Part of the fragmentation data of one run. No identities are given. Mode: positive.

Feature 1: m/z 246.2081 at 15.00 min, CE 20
[88.076,20]
[246.206,100]

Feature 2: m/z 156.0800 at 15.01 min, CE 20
[83.060,23]
[98.975,13]
[110.072,100]
[156.077,14]

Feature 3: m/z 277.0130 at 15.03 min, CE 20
[98.976,100]
[231.009,42]

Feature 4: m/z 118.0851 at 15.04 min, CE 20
[118.086,100]

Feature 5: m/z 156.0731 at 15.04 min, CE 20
[93.044,16]
[110.071,100]

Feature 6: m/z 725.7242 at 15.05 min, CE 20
[100.075,65]
[144.102,100]

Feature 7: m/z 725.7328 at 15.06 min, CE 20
[100.076,67]
[144.102,100]
[725.731,30]

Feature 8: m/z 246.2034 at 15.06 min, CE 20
[246.206,100]

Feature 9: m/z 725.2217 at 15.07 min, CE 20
[100.076,64]
[144.102,100]

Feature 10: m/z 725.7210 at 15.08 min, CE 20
[100.075,61]
[144.102,100]

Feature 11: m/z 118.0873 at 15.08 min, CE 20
[118.087,100]

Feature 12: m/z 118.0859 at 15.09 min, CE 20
[118.087,100]

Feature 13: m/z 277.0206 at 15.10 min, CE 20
[98.976,100]

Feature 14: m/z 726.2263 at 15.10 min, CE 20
[83.048,22]
[100.076,63]
[118.087,25]
[144.102,100]

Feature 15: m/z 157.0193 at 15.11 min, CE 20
[83.060,19]
[98.975,20]
[110.072,100]

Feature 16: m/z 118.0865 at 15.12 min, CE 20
[118.087,100]

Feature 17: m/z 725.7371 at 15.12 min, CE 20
[83.049,21]
[100.076,57]
[118.087,24]
[144.103,100]
[725.735,23]

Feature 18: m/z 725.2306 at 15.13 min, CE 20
[100.076,64]
[118.087,25]
[144.103,100]

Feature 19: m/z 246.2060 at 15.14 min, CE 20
[88.076,33]
[246.207,100]

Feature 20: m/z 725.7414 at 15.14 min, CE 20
[100.077,52]
[118.086,38]
[144.102,100]

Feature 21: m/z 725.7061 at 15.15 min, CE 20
[100.076,39]
[118.086,19]
[144.103,100]

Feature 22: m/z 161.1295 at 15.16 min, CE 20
[84.080,100]

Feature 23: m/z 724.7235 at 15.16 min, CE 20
[83.050,15]
[100.076,47]
[118.088,15]
[144.102,100]
[724.731,26]

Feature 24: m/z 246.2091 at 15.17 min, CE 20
[88.076,23]
[246.206,100]

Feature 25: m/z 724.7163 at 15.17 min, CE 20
[83.049,27]
[100.076,60]
[118.088,19]
[144.103,100]

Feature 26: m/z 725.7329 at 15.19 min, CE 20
[83.049,25]
[100.077,56]
[118.087,14]
[144.103,100]
[725.725,14]

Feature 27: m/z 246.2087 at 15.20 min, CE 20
[88.076,29]
[246.208,100]

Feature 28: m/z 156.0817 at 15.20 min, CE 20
[83.060,23]
[110.072,100]

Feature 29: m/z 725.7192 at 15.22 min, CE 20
[83.048,20]
[100.076,47]
[118.088,20]
[144.103,100]
[145.107,15]
[725.730,19]

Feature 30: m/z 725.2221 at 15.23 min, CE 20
[83.050,17]
[100.076,44]
[118.087,29]
[144.102,100]
[145.106,11]
[725.223,13]

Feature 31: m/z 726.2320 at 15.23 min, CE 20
[100.076,51]
[118.087,19]
[144.103,100]
[724.724,12]

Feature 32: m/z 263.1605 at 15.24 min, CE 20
[84.081,100]

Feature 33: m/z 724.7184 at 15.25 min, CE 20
[100.076,28]
[118.088,12]
[144.103,100]
[145.107,8]
[724.724,14]

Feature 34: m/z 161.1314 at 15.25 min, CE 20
[84.080,100]
[130.087,28]

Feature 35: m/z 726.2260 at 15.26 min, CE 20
[100.075,51]
[118.087,14]
[144.103,100]

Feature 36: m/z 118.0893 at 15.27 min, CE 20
[118.087,100]

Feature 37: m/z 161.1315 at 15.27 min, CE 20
[84.081,100]
[98.097,12]
[130.087,21]

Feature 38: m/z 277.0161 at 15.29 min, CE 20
[98.976,100]

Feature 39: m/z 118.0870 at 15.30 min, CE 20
[118.087,100]

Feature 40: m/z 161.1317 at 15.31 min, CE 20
[84.081,100]
[130.087,32]

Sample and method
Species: Homo sapiens
Instrument: Bruker Impact II QqTOF
Preparation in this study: Serum extracted with methanol and methyl tert-butyl ether, polar phase reconstituted in acetonitrile/water; HILIC (SeQuant ZIC-pHILIC) LC-MS/MS on Bruker Impact II QqTOF, data-dependent acquisition, positive mode.
Method: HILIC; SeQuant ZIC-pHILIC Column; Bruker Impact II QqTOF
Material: serum
Clinical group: decompensated NAFLD-related cirrhosis
This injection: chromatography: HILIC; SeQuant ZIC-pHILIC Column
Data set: Cirrhosis-related metabolomics study
Repository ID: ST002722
